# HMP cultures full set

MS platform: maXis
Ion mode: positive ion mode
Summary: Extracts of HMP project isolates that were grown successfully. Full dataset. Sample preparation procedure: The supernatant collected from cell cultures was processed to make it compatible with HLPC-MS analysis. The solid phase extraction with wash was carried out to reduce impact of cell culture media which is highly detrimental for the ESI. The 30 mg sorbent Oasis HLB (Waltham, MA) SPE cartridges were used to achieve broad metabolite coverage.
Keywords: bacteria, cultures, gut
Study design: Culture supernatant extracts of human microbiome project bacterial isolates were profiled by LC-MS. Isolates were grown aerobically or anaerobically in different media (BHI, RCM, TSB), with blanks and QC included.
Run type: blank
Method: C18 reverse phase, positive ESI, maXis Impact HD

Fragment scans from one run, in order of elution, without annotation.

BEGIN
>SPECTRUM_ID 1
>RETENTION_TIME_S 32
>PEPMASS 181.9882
M/Z          intensity
=========================
84.936       79
85.072       69
88.934       139
89.950       60
90.949       184
96.972       225
97.967       115
113.958      77
118.942      177
131.973      122
133.949      77
136.064      86
139.960      156
140.962      1000
141.003      62
141.960      869
149.004      62
149.949      84
151.997      98
154.066      67
154.993      65
155.992      81
158.016      117
158.973      404
159.016      122
159.970      562
176.025      62
176.988      172
END

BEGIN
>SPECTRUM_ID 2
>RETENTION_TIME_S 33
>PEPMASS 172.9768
M/Z          intensity
=========================
84.958       359
85.063       82
88.015       82
88.970       102
90.951       102
99.004       61
101.942      82
105.936      347
107.949      61
112.969      70
113.966      146
116.973      105
117.936      131
118.943      85
123.946      96
128.951      1000
131.951      201
141.024      67
141.959      64
142.111      96
146.961      114
148.971      90
149.961      297
155.947      67
156.972      87
157.121      67
161.028      87
167.003      64
END

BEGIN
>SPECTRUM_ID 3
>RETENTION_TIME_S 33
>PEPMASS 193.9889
M/Z          intensity
=========================
90.905       61
107.058      74
107.958      358
109.958      116
118.954      121
118.970      55
128.949      61
130.020      138
135.040      298
138.951      66
141.969      220
143.917      69
143.937      77
147.979      69
148.953      63
149.958      88
150.085      74
151.964      198
152.061      74
153.946      69
155.983      66
169.954      91
170.974      1000
171.938      55
176.991      63
180.967      204
184.957      179
191.070      72
END

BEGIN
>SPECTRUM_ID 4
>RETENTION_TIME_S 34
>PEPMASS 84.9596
M/Z          intensity
=========================
84.959       1000
85.028       249
END

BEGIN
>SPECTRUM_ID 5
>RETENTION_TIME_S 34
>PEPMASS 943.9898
M/Z          intensity
=========================
83.022       96
124.037      87
193.080      54
197.124      66
297.158      78
323.766      114
424.430      63
429.975      81
483.840      72
487.860      69
528.895      72
545.866      90
549.457      57
562.776      63
565.908      75
591.284      69
610.142      78
632.652      60
634.746      60
658.649      54
710.457      63
747.805      69
750.440      69
798.621      54
823.803      81
894.840      63
932.608      54
943.991      1000
END

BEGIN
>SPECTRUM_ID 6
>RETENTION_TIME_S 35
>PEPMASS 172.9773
M/Z          intensity
=========================
84.957       164
89.938       61
90.949       137
96.998       64
105.937      377
112.955      108
113.966      91
115.975      76
118.941      64
123.922      67
123.943      76
127.040      61
128.110      94
128.952      1000
131.946      64
131.975      67
131.995      67
132.944      70
146.961      94
148.982      73
149.963      257
157.087      76
158.002      96
159.974      73
167.976      152
169.020      76
169.949      102
169.973      91
END

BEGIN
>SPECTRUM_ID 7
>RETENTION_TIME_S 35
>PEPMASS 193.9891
M/Z          intensity
=========================
107.959      296
109.957      214
118.950      105
125.064      127
128.945      205
131.951      95
134.930      91
135.041      1000
136.046      118
138.947      73
141.971      473
143.931      118
144.000      77
147.955      91
150.935      77
150.971      100
151.950      164
152.961      164
154.911      86
155.014      109
155.928      145
155.989      109
165.003      114
170.973      350
173.988      114
178.994      100
184.951      368
190.986      100
END

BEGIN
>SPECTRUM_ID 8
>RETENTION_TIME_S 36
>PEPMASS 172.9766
M/Z          intensity
=========================
91.053       62
97.989       78
102.968      156
103.955      65
104.010      65
105.893      75
105.933      143
111.015      111
113.966      78
116.962      52
117.938      68
118.947      65
124.952      42
126.938      59
127.038      88
128.950      1000
131.950      208
139.830      98
141.960      65
141.993      75
146.958      293
150.011      59
150.063      81
154.969      98
155.061      72
157.076      65
164.989      81
167.970      104
END

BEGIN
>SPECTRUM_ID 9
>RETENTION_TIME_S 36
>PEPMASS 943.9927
M/Z          intensity
=========================
80.943       102
143.997      60
155.024      71
211.034      74
223.063      74
238.119      54
296.951      91
385.397      71
391.833      77
416.306      65
486.823      71
513.372      71
517.440      62
531.499      60
583.794      71
588.015      88
588.847      65
599.266      57
603.888      65
621.765      60
638.285      74
718.772      74
762.932      80
793.539      57
839.956      57
856.960      57
885.119      85
943.997      1000
END

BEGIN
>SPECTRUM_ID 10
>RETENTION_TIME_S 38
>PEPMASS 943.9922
M/Z          intensity
=========================
137.065      55
211.156      87
392.758      58
403.791      87
409.314      67
431.300      73
476.998      52
508.978      64
516.829      76
598.779      61
601.920      64
642.745      108
643.760      50
646.417      163
663.867      70
672.741      73
718.921      55
722.746      76
727.878      102
738.952      85
763.469      64
764.682      64
811.821      73
843.574      55
852.647      93
873.608      58
901.560      67
943.992      1000
END

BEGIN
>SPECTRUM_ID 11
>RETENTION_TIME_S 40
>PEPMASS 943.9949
M/Z          intensity
=========================
132.989      71
191.075      62
233.135      113
239.036      62
251.138      60
262.019      86
268.106      101
318.794      74
320.873      51
330.893      125
376.176      60
432.744      83
446.933      125
497.907      57
507.711      71
507.872      74
597.726      57
601.900      77
617.800      86
626.541      89
650.657      62
659.834      60
692.893      71
739.945      57
747.900      57
788.861      83
805.813      65
943.993      1000
END

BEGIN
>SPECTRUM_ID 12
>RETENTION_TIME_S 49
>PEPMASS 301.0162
M/Z          intensity
=========================
108.066      264
121.990      63
155.061      55
160.876      49
162.054      63
168.056      57
169.918      55
171.967      95
184.076      118
185.086      129
186.000      109
186.090      376
187.098      184
214.958      72
219.045      63
221.062      1000
222.060      210
223.057      149
224.062      80
227.980      57
229.001      66
235.075      49
239.991      66
243.021      60
253.859      57
279.016      57
284.969      57
301.015      55
END

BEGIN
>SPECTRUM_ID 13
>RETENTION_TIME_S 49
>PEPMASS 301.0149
M/Z          intensity
=========================
132.958      29
136.932      39
137.133      39
142.008      29
142.052      42
151.025      30
169.121      33
183.000      42
185.085      115
186.090      242
187.084      45
201.934      30
204.035      93
205.048      38
219.045      75
221.060      1000
222.059      175
223.053      214
224.021      29
224.059      30
230.031      42
238.898      28
239.996      41
241.957      46
258.255      42
265.176      46
280.860      42
281.034      33
END

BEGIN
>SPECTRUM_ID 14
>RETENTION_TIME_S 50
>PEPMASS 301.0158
M/Z          intensity
=========================
107.061      34
108.072      74
114.974      30
115.042      30
123.116      32
131.004      32
134.049      32
139.033      49
155.097      36
159.098      37
166.944      37
168.060      53
173.021      36
182.992      30
185.082      174
186.087      383
187.093      50
187.155      32
188.021      30
191.038      66
204.031      39
210.001      44
219.049      78
221.058      1000
222.063      155
223.058      146
241.113      35
301.015      138
END

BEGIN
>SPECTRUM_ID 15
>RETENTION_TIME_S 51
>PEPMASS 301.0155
M/Z          intensity
=========================
74.932       54
98.060       67
99.078       67
108.067      129
133.056      43
158.073      155
159.057      58
164.993      67
170.071      90
174.925      47
184.075      224
185.085      351
186.077      86
197.129      41
203.031      75
204.032      77
205.033      47
210.089      56
219.044      49
220.050      58
221.060      1000
222.025      43
222.062      172
223.032      129
223.057      479
255.050      49
271.079      52
299.188      62
END

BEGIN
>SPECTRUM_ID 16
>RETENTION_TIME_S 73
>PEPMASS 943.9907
M/Z          intensity
=========================
80.949       91
128.953      69
185.004      117
195.079      73
231.085      66
254.827      58
270.921      77
377.985      77
441.125      91
448.778      95
476.819      66
486.832      80
530.229      66
547.285      69
608.649      62
633.960      66
640.424      66
650.999      69
671.276      66
672.005      62
676.807      66
706.866      95
712.798      62
734.700      66
740.945      120
820.182      66
902.984      69
944.002      1000
END

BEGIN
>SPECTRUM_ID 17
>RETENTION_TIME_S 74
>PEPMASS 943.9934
M/Z          intensity
=========================
229.054      120
233.140      175
236.927      170
253.073      175
267.115      80
326.859      105
342.860      85
347.832      135
349.856      110
354.878      120
364.774      105
415.224      85
440.957      75
494.905      115
525.907      175
564.983      420
578.941      105
582.804      85
592.709      85
620.816      105
621.387      105
624.887      125
688.308      115
699.581      85
777.611      85
901.812      110
925.395      80
943.993      1000
END

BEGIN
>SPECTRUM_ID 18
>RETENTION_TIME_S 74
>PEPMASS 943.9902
M/Z          intensity
=========================
80.948       120
185.040      75
216.134      120
383.004      90
398.840      105
407.854      70
432.975      100
433.869      75
434.913      85
446.685      135
452.799      80
466.877      135
541.806      70
559.013      175
568.800      90
608.679      70
612.778      150
641.813      80
682.940      90
691.160      100
712.831      65
716.382      90
728.347      105
759.630      110
767.752      145
854.109      105
863.665      95
943.996      1000
END

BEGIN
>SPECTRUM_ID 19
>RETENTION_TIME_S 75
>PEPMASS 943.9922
M/Z          intensity
=========================
182.946      80
267.112      113
366.819      84
414.784      88
451.958      66
541.001      80
566.647      62
579.884      73
591.797      77
595.866      106
602.896      120
605.848      69
607.805      73
648.902      62
653.802      62
681.307      120
696.676      73
716.714      62
728.302      62
732.869      69
738.373      69
739.654      73
739.802      80
762.273      91
775.891      99
837.526      69
905.596      80
943.988      1000
END

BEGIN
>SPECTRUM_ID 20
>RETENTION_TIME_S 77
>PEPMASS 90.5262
M/Z          intensity
=========================
76.514       107
79.018       776
79.511       52
87.003       52
88.023       1000
88.521       65
END

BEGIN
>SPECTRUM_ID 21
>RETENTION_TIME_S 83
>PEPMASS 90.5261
M/Z          intensity
=========================
77.999       152
79.023       104
87.004       265
88.023       1000
88.090       52
END

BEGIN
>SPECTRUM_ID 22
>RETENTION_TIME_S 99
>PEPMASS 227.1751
M/Z          intensity
=========================
86.098       101
100.109      207
101.116      87
113.062      101
114.957      109
123.942      105
128.951      232
134.943      91
136.099      83
150.027      101
151.042      101
157.009      91
163.933      94
164.988      141
165.007      87
167.090      138
181.097      192
181.952      138
182.992      141
183.039      109
184.968      51
186.956      250
199.192      101
205.022      101
205.109      98
209.167      116
223.024      87
227.178      1000
END

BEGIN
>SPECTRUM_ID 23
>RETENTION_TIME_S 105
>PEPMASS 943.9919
M/Z          intensity
=========================
115.044      86
167.031      65
212.149      68
224.819      53
265.134      65
360.050      59
381.098      62
451.909      38
476.448      74
494.052      65
553.082      47
590.768      80
620.079      53
625.844      71
632.739      41
674.176      80
691.207      101
714.831      68
728.807      47
736.581      44
754.876      53
755.005      41
770.629      59
773.212      56
798.657      68
811.659      38
916.619      38
943.992      1000
END

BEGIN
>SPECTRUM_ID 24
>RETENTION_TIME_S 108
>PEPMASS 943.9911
M/Z          intensity
=========================
203.059      88
240.874      96
267.116      258
300.914      150
314.868      100
421.962      79
436.682      92
440.529      71
446.967      79
448.872      71
549.324      92
584.039      83
599.847      75
611.757      104
628.952      108
654.676      100
670.921      92
675.995      75
677.142      75
688.304      104
734.120      112
751.937      92
776.851      129
788.878      92
806.648      83
860.580      67
910.703      79
943.988      1000
END

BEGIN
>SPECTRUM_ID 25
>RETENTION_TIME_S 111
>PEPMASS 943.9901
M/Z          intensity
=========================
108.036      63
219.113      63
233.121      103
246.953      100
300.996      55
336.926      89
356.879      103
426.685      74
450.806      103
502.480      59
562.753      66
568.927      52
577.924      74
584.915      89
592.578      66
604.313      100
637.855      55
638.895      111
649.704      89
700.446      114
729.627      111
755.637      66
758.775      70
760.668      107
793.854      48
852.806      52
855.246      96
943.986      1000
END

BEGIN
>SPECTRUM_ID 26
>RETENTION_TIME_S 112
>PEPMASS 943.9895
M/Z          intensity
=========================
107.033      92
218.926      115
319.755      102
325.777      64
413.256      58
438.764      78
449.917      85
451.824      75
479.012      112
526.722      71
554.825      58
556.868      68
582.683      58
592.713      71
620.696      75
668.775      58
680.489      54
680.686      92
687.577      41
689.970      64
706.591      95
766.889      105
801.651      47
806.772      54
811.803      51
829.093      61
836.612      61
943.993      1000
END

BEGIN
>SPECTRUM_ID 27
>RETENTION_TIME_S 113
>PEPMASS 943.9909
M/Z          intensity
=========================
203.054      92
253.110      59
276.991      85
355.861      81
361.982      118
365.870      129
394.984      66
411.732      70
425.860      63
469.889      78
475.819      52
484.001      85
487.428      78
552.064      173
601.877      89
609.841      81
618.908      78
623.524      100
630.299      59
641.088      55
663.065      122
678.871      59
702.612      100
720.990      59
727.093      59
823.652      55
849.694      66
943.989      1000
END

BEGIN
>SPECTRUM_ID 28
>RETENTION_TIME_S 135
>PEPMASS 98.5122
M/Z          intensity
=========================
74.937       81
82.998       195
86.005       89
87.005       1000
87.085       76
96.011       250
END

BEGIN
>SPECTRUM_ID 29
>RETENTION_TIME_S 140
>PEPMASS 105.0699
M/Z          intensity
=========================
80.994       58
105.070      1000
END

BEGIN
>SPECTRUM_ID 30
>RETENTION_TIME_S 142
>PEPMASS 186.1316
M/Z          intensity
=========================
75.027       176
76.023       57
79.019       69
84.962       62
93.036       108
99.065       69
106.020      69
109.064      73
121.062      71
123.048      73
123.937      60
124.082      87
127.092      623
131.029      85
135.947      55
140.992      55
143.087      55
145.104      559
146.109      64
154.039      89
156.944      57
157.150      57
163.116      1000
164.064      69
164.124      188
165.111      57
169.135      71
181.124      158
END

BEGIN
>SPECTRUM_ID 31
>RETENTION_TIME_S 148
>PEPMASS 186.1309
M/Z          intensity
=========================
75.026       173
79.020       156
79.043       32
85.064       38
86.095       191
89.041       44
97.044       41
99.065       78
107.043      43
114.091      50
119.946      35
121.067      40
127.077      69
127.093      132
145.104      504
146.100      38
147.046      46
150.049      46
153.077      43
162.062      35
163.115      1000
163.940      84
164.115      138
174.037      40
181.123      140
182.994      41
184.085      47
186.133      72
END

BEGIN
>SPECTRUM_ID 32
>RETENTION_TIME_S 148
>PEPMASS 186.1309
M/Z          intensity
=========================
81.964       62
86.093       44
89.037       48
93.035       94
107.051      50
115.053      60
115.073      58
119.060      52
121.040      46
121.066      50
125.098      50
127.058      48
127.095      441
128.941      44
129.090      46
141.127      56
145.054      62
145.103      410
145.928      131
146.108      73
146.170      48
150.135      56
161.950      50
163.114      1000
164.081      56
164.112      71
181.129      320
186.134      197
END

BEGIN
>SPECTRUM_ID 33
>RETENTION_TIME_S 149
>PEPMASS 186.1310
M/Z          intensity
=========================
75.029       72
76.020       50
78.006       54
86.095       57
97.048       91
99.064       57
103.052      48
107.050      91
109.099      61
114.092      65
117.037      59
127.093      543
128.093      93
138.025      48
139.073      54
140.109      81
142.961      72
145.104      570
163.072      63
163.115      1000
164.076      56
164.115      237
167.058      48
169.123      68
181.085      54
181.126      111
182.115      79
186.129      211
END

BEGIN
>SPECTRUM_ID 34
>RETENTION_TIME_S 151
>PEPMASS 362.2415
M/Z          intensity
=========================
93.002       72
94.062       60
108.043      63
119.088      57
120.079      75
125.023      83
129.101      54
143.001      63
143.122      117
149.158      138
150.063      66
165.999      54
168.992      60
169.046      77
185.037      95
197.048      77
199.002      57
202.108      75
219.016      72
248.032      86
251.127      95
257.091      57
259.174      57
275.129      135
281.105      60
295.024      66
341.034      66
362.241      1000
END

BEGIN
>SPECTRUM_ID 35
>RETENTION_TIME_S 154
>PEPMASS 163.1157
M/Z          intensity
=========================
79.001       167
79.998       237
85.099       272
93.033       211
95.008       202
97.954       175
97.989       272
98.956       246
107.049      149
108.014      272
110.039      605
110.978      246
122.046      254
128.051      895
131.972      167
137.057      1000
139.018      237
139.056      281
140.060      386
141.004      219
145.006      175
145.110      158
148.061      298
149.043      281
149.061      447
151.066      693
160.071      149
163.113      324
END

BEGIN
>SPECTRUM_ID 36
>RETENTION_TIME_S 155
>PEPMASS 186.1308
M/Z          intensity
=========================
75.024       75
86.096       31
89.037       40
93.034       35
99.054       31
107.089      28
112.957      28
115.057      31
115.962      28
117.045      33
121.066      31
127.094      583
131.969      33
139.123      35
143.059      31
145.105      341
146.101      72
146.129      31
149.125      30
153.090      28
156.087      49
158.998      34
163.116      1000
164.118      101
167.106      60
167.123      35
175.057      46
181.124      182
END

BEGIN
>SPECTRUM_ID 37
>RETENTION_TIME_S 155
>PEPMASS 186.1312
M/Z          intensity
=========================
75.028       125
77.003       70
79.022       27
85.065       23
86.095       24
89.043       100
93.038       76
99.060       42
100.065      57
105.937      23
107.051      97
107.087      23
109.110      25
114.057      31
123.011      26
123.068      23
127.092      334
128.096      33
145.103      276
146.105      50
148.952      32
163.115      1000
164.116      173
165.117      59
181.126      154
181.948      30
182.226      23
186.132      198
END

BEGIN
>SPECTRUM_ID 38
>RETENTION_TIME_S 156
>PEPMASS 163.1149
M/Z          intensity
=========================
74.982       178
80.004       172
97.992       123
105.069      184
107.026      135
107.055      172
112.007      184
119.046      184
121.016      129
122.048      215
127.094      98
128.091      86
130.022      184
130.052      160
140.037      209
140.060      160
140.976      117
145.104      147
151.073      331
151.176      117
163.116      1000
END

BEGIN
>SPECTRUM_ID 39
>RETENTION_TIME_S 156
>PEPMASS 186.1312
M/Z          intensity
=========================
75.027       222
76.019       27
79.021       33
87.001       32
89.037       42
93.035       43
95.020       47
99.065       45
101.042      27
103.057      28
105.935      33
121.065      35
125.053      27
127.093      351
128.095      60
129.074      29
130.048      29
140.108      45
145.106      321
146.107      56
149.134      27
161.070      38
163.115      1000
164.060      28
164.117      138
181.126      128
182.127      37
186.128      111
END

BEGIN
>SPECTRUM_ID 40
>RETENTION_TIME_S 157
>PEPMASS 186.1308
M/Z          intensity
=========================
75.025       202
79.017       27
80.018       36
81.009       29
89.038       29
89.052       27
91.048       37
92.004       30
93.040       29
97.064       27
99.061       130
107.056      47
123.115      37
127.093      421
127.963      34
128.096      73
135.083      49
145.104      346
152.042      33
157.137      37
158.026      28
162.046      30
163.115      1000
164.119      121
166.020      29
167.106      40
181.127      148
186.131      69
END

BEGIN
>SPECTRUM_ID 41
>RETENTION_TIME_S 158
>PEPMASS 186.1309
M/Z          intensity
=========================
75.025       78
77.006       33
79.022       28
89.042       35
93.036       34
94.041       21
99.062       55
103.057      22
107.052      41
115.056      30
127.094      244
128.097      48
145.104      453
146.106      46
163.115      1000
164.118      111
179.948      24
181.127      159
182.127      40
183.123      21
186.132      120
END

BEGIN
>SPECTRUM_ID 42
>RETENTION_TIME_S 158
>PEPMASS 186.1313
M/Z          intensity
=========================
75.026       171
77.005       59
79.021       91
83.085       60
89.042       78
93.038       51
95.050       22
99.064       49
107.024      23
107.085      32
117.070      35
121.068      30
127.094      492
128.095      33
135.084      37
140.110      30
143.091      55
145.034      25
145.104      425
146.106      67
147.050      23
161.099      43
163.114      1000
164.116      54
168.108      31
181.126      169
184.087      23
186.131      128
END

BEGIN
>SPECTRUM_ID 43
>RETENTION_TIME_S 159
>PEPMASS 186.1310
M/Z          intensity
=========================
75.025       177
79.022       52
86.098       50
87.009       28
87.099       27
93.037       37
95.014       23
99.063       22
100.062      29
111.108      25
113.058      32
118.072      23
123.080      25
127.094      572
143.053      28
143.088      32
145.104      371
146.107      59
155.016      24
161.075      26
161.099      45
163.115      1000
163.197      26
164.119      128
181.076      23
181.127      200
182.127      41
186.132      204
END

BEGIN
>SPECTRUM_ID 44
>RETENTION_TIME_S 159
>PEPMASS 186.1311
M/Z          intensity
=========================
75.026       79
77.006       36
79.022       23
85.061       20
89.043       52
91.054       21
93.038       48
99.064       45
103.057      25
127.048      31
127.094      194
128.092      44
145.104      409
146.107      57
163.114      1000
164.118      103
165.113      32
181.125      204
182.122      37
186.130      89
END

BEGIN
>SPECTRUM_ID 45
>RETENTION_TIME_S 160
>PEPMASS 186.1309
M/Z          intensity
=========================
75.026       195
77.003       69
79.022       97
81.071       21
93.034       93
95.014       33
95.042       21
95.085       23
98.940       26
99.064       138
101.026      28
103.055      20
107.054      45
109.063      24
111.062      23
127.095      298
127.977      20
128.094      104
143.088      41
145.075      21
145.104      521
146.103      32
163.115      1000
164.117      122
168.053      22
181.124      234
183.124      21
186.135      185
END

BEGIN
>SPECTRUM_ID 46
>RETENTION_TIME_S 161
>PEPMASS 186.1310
M/Z          intensity
=========================
75.028       64
79.019       35
83.049       25
84.960       25
89.043       72
99.063       42
107.053      44
121.066      24
127.094      418
128.089      30
129.038      27
145.104      437
146.107      46
149.135      30
161.068      31
163.115      1000
164.117      76
181.125      230
186.131      142
END

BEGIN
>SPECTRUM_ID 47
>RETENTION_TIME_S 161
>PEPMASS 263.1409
M/Z          intensity
=========================
80.058       134
105.988      139
106.996      307
116.004      189
127.080      134
132.965      151
137.006      143
138.984      286
139.006      126
139.982      172
140.046      126
144.045      122
154.980      344
156.998      231
158.052      273
174.087      168
175.002      164
179.068      143
182.091      168
189.134      134
192.069      147
193.028      134
197.038      156
198.092      134
200.101      1000
209.108      160
216.955      181
241.086      139
END

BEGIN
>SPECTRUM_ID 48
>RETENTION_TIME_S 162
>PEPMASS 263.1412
M/Z          intensity
=========================
85.063       124
89.977       105
105.998      162
107.000      120
108.048      147
109.039      102
109.065      124
116.006      203
118.984      165
120.970      98
123.997      94
125.097      113
138.994      229
140.998      102
145.103      94
149.130      102
154.977      94
155.001      207
156.996      327
158.044      102
163.115      128
192.090      113
200.104      1000
201.104      128
202.968      109
203.004      109
224.093      98
241.094      237
END

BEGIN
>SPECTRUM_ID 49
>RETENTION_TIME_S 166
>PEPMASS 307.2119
M/Z          intensity
=========================
97.102       60
119.001      67
121.013      590
122.011      77
131.087      55
132.040      53
137.006      435
138.007      99
139.011      115
139.077      50
143.093      57
151.836      59
153.001      429
154.007      91
155.019      106
171.012      208
172.015      87
205.109      173
221.112      49
222.105      69
223.119      551
224.121      140
239.109      187
287.201      56
289.197      235
290.214      57
291.194      60
307.212      1000
END

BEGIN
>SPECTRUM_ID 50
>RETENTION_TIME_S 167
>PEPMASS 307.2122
M/Z          intensity
=========================
99.043       80
107.050      51
118.997      53
121.013      386
122.013      137
123.007      46
137.009      308
139.005      52
139.023      50
153.004      158
154.003      64
155.020      89
157.007      39
157.050      38
171.014      199
194.068      39
205.107      73
207.102      72
221.099      163
223.117      904
225.113      65
239.114      229
240.116      103
241.110      44
246.136      61
287.085      46
289.196      78
307.211      1000
END

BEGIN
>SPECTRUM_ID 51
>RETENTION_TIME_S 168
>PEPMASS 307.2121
M/Z          intensity
=========================
109.068      75
118.999      99
121.013      613
122.012      64
125.022      70
137.007      665
137.055      54
138.986      97
153.003      424
155.021      95
171.010      148
179.105      70
205.106      231
207.103      69
221.102      176
221.832      57
223.119      848
224.121      106
227.112      62
239.113      463
240.114      139
247.132      53
249.152      60
288.131      53
289.194      63
290.202      73
305.180      60
307.211      1000
END
